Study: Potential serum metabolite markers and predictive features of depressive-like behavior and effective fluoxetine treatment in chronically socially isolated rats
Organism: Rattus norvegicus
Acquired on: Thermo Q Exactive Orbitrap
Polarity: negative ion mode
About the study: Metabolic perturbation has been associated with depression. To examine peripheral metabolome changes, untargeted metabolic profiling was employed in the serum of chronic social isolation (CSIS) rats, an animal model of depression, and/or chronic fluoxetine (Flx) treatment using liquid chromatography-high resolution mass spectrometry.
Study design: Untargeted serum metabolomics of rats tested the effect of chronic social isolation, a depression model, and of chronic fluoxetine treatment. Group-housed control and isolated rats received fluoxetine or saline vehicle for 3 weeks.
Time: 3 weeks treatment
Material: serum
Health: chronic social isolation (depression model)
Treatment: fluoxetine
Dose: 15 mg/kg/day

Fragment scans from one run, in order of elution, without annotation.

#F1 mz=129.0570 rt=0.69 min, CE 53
large [50-100%]	50.0577, 61.5672, 64.7758, 82.2724, 85.2281, 93.2413, 98.3507, 107.7905, 127.1652

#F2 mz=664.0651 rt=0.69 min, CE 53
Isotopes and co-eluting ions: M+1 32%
large [50-100%]	91.9760
medium [10-50%]	91.9706, 146.7448, 161.5674, 473.3674

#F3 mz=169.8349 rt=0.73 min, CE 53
large [50-100%]	134.8668
medium [10-50%]	55.0644, 60.0427, 69.9104, 73.0724, 73.9102, 84.0401

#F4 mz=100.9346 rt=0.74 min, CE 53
large [50-100%]	70.5364, 78.2528, 91.9731, 96.7875

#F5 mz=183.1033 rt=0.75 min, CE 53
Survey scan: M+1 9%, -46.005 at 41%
large [50-100%]	69.0346, 183.1037
medium [10-50%]	56.0440, 91.9743, 114.9605, 168.0036

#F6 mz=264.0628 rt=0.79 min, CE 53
large [50-100%]	60.0503, 70.0376, 121.9661, 126.0514, 127.8845, 138.1022, 165.8290

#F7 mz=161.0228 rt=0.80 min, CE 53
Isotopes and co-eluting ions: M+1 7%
large [50-100%]	161.0231
medium [10-50%]	73.0085, 121.0110
small [0-10%]	67.0889, 88.9964, 91.9750, 93.0155, 94.9656, 101.0047, 114.0390, 141.0171

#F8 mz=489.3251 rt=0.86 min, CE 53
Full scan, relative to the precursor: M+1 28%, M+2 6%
large [50-100%]	96.9610
medium [10-50%]	79.9577, 95.9530, 489.3256
small [0-10%]	91.9762, 409.3709

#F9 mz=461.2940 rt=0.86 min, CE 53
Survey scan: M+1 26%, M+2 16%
large [50-100%]	96.9610
medium [10-50%]	79.9576, 95.9531, 461.2949
small [0-10%]	381.3370

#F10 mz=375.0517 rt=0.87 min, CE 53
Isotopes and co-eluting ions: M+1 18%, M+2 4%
large [50-100%]	161.0231
medium [10-50%]	79.9576, 121.0110, 375.0524
small [0-10%]	73.0085, 93.0154, 94.8999, 95.9533, 96.9609, 180.9990

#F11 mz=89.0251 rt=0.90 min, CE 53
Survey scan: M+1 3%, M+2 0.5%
large [50-100%]	89.0251
small [0-10%]	71.0140, 87.0094

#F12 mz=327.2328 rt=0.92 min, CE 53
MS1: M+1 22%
large [50-100%]	327.2333
medium [10-50%]	59.0136, 79.9577, 81.9535, 91.9737, 119.0514, 185.0091, 283.2434, 318.7524

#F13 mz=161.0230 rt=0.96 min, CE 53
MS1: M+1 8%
large [50-100%]	74.0118, 122.0144
medium [10-50%]	73.0086, 94.0188, 142.0198, 142.0301
small [0-10%]	57.9449, 87.9018, 92.1260, 156.0690

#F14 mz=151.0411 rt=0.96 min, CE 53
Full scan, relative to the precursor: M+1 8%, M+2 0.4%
large [50-100%]	91.9753, 92.0277, 93.0308, 96.0184, 109.0265, 136.0175, 137.0210
medium [10-50%]	95.0149, 102.9737

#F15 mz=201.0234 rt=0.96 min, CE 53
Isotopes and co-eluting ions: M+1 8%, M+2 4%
large [50-100%]	121.0673, 201.0236
medium [10-50%]	79.9577, 106.0436
small [0-10%]	80.9656, 108.0230

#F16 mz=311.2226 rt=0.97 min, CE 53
large [50-100%]	119.0516, 183.0129
medium [10-50%]	79.9577, 197.0285, 311.2213
small [0-10%]	133.0672, 170.0051, 184.0208, 249.2221

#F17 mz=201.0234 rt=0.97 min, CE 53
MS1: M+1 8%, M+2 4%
large [50-100%]	122.0707
medium [10-50%]	79.9577, 107.0471, 121.0673
small [0-10%]	80.9573, 80.9656, 106.0437, 109.0266

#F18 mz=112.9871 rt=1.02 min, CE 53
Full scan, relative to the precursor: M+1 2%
large [50-100%]	68.9958
small [0-10%]	112.9871

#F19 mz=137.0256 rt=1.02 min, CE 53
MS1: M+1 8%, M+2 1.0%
large [50-100%]	93.0354
medium [10-50%]	137.0255
small [0-10%]	65.0396

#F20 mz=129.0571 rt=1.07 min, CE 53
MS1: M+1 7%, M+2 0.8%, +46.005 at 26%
large [50-100%]	84.9434
medium [10-50%]	60.9103, 63.9084, 86.9588, 129.0565

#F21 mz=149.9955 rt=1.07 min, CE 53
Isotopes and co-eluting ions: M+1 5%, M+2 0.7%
large [50-100%]	106.0060, 149.9956
medium [10-50%]	51.3872, 56.1772, 57.3777, 61.7791, 77.8306, 103.7923

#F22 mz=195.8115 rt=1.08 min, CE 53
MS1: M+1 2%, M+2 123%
large [50-100%]	160.8436
medium [10-50%]	195.8118
small [0-10%]	50.5793, 52.8747, 53.1331, 89.8170, 98.1105, 149.5919

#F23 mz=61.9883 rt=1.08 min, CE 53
large [50-100%]	61.9882

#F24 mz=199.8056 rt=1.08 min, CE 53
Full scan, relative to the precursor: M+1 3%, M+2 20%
large [50-100%]	162.8400, 164.8369, 199.8056
medium [10-50%]	51.9995, 54.9964, 65.0069, 73.9959, 92.0137, 114.0258

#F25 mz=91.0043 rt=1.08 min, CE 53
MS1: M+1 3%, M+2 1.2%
large [50-100%]	50.0024, 80.9095, 85.0327

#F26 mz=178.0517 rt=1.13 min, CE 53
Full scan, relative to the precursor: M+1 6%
large [50-100%]	56.8925, 101.8991, 103.0098, 122.8526

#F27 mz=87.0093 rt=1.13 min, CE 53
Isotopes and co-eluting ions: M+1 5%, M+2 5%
large [50-100%]	83.7701, 84.2017

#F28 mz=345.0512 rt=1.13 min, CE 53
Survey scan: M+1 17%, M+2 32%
large [50-100%]	161.0232
medium [10-50%]	91.9744, 121.0109, 309.0738
small [0-10%]	52.9123, 202.1108, 298.3191

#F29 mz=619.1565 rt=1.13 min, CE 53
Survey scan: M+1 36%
large [50-100%]	161.0227
medium [10-50%]	63.0137, 91.9738, 463.1897

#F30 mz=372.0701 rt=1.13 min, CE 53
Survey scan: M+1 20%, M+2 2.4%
large [50-100%]	64.9939, 91.9751, 172.2100, 350.1408

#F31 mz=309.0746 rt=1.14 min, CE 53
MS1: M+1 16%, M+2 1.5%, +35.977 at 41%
large [50-100%]	91.9753, 140.8228, 156.0745, 207.8298, 222.7594, 256.8466

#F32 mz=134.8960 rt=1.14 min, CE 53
large [50-100%]	99.9268, 134.8961
small [0-10%]	78.9647

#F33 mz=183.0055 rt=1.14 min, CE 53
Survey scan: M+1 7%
large [50-100%]	91.9762, 183.0056
medium [10-50%]	114.8732, 120.8577

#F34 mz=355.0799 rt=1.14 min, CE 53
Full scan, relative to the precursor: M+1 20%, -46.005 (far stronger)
large [50-100%]	91.0898, 113.8798, 161.0231, 197.9678, 220.8330, 286.3487

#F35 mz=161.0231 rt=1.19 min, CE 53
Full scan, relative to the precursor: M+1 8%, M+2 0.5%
large [50-100%]	161.0231
medium [10-50%]	73.0085, 91.9728, 121.0107
small [0-10%]	50.9454

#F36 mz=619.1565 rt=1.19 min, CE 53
large [50-100%]	56.9476, 70.0746, 94.9183, 201.7975, 550.0743

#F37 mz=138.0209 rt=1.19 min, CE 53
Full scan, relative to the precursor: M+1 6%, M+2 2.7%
large [50-100%]	108.0230, 138.0210
medium [10-50%]	91.9758
small [0-10%]	51.7726, 68.5319, 113.8327, 130.5133

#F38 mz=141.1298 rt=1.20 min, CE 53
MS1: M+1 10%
large [50-100%]	55.6947, 57.7673, 61.1174, 69.6363, 73.6873, 93.8987, 113.0101

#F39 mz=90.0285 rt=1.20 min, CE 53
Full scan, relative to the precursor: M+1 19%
large [50-100%]	90.0286
medium [10-50%]	51.7254, 57.5285, 62.2999, 66.4965

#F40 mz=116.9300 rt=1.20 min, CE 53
large [50-100%]	99.9267, 116.9299
medium [10-50%]	59.0137, 73.0296

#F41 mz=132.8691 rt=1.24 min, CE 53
large [50-100%]	132.8695
medium [10-50%]	55.0298, 73.0249, 91.9717, 115.9054

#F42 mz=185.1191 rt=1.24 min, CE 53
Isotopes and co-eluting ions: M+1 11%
large [50-100%]	59.0137
small [0-10%]	91.9735, 100.1199, 141.9109, 173.9301

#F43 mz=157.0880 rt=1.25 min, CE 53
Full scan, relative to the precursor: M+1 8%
large [50-100%]	59.0137, 91.9753, 115.0781
medium [10-50%]	51.0075, 58.9340, 87.0456

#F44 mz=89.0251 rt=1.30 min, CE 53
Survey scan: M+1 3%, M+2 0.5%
large [50-100%]	89.0251
small [0-10%]	51.0725, 58.0220, 77.0144, 87.0097

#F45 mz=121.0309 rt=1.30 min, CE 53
large [50-100%]	121.0310
medium [10-50%]	54.0437, 61.3477, 66.3892, 68.4979, 74.2397, 91.9759

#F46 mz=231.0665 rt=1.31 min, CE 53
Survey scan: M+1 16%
large [50-100%]	91.9757, 147.0465, 187.0777
medium [10-50%]	51.0086, 51.0110, 62.0630, 74.9182, 132.8971, 143.0514, 145.0666

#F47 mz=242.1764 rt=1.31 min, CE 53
large [50-100%]	162.0265
medium [10-50%]	122.0143, 161.0228, 242.1769
small [0-10%]	74.0122, 121.0107, 142.0207, 181.1616, 225.1503

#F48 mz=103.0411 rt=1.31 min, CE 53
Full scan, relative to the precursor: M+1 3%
large [50-100%]	59.0137, 73.0298
medium [10-50%]	73.0340, 79.9231

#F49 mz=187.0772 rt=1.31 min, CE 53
large [50-100%]	55.0604, 131.1378, 141.8383

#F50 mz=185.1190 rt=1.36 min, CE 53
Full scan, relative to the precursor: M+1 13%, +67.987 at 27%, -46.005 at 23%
large [50-100%]	56.8819, 88.4928, 165.0493, 176.6536, 185.1181
medium [10-50%]	50.5950, 50.8844, 54.1537, 69.4125

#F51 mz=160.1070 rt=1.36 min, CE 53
large [50-100%]	64.8007, 83.2679, 91.3658, 91.9724, 91.9770, 96.0120, 142.3870, 142.5531

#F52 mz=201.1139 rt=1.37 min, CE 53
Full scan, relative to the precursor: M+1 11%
large [50-100%]	91.9744, 139.1143, 201.1143
medium [10-50%]	57.0342, 69.1011, 80.8762, 147.9314, 189.0771, 192.0710

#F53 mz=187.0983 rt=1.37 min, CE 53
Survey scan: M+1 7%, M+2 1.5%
large [50-100%]	125.0985, 187.0987
medium [10-50%]	97.0669
small [0-10%]	53.0131, 57.0344, 58.0490, 77.0048, 85.0655, 91.9730, 95.0515, 143.0511, 143.1082

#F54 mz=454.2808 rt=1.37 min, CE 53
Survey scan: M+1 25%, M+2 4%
large [50-100%]	61.9884, 91.9735
medium [10-50%]	392.1570, 397.3971

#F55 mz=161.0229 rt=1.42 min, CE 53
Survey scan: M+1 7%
large [50-100%]	74.0119, 122.0143
medium [10-50%]	60.0421, 63.9024, 92.9525

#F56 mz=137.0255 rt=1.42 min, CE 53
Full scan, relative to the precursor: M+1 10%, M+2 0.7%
large [50-100%]	93.0355
medium [10-50%]	137.0257
small [0-10%]	65.0396

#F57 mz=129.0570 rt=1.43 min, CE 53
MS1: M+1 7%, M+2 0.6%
large [50-100%]	51.9540, 93.0904, 119.3856

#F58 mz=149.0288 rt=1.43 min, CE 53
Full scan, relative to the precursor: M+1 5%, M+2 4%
large [50-100%]	149.0289
medium [10-50%]	101.0256
small [0-10%]	57.0347, 130.1180

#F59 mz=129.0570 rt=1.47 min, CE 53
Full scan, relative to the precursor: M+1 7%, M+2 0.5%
large [50-100%]	85.0299
medium [10-50%]	101.0255, 129.0572
small [0-10%]	122.9649

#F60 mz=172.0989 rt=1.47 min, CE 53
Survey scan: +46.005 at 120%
large [50-100%]	61.1253, 71.6027, 86.7122, 130.0895
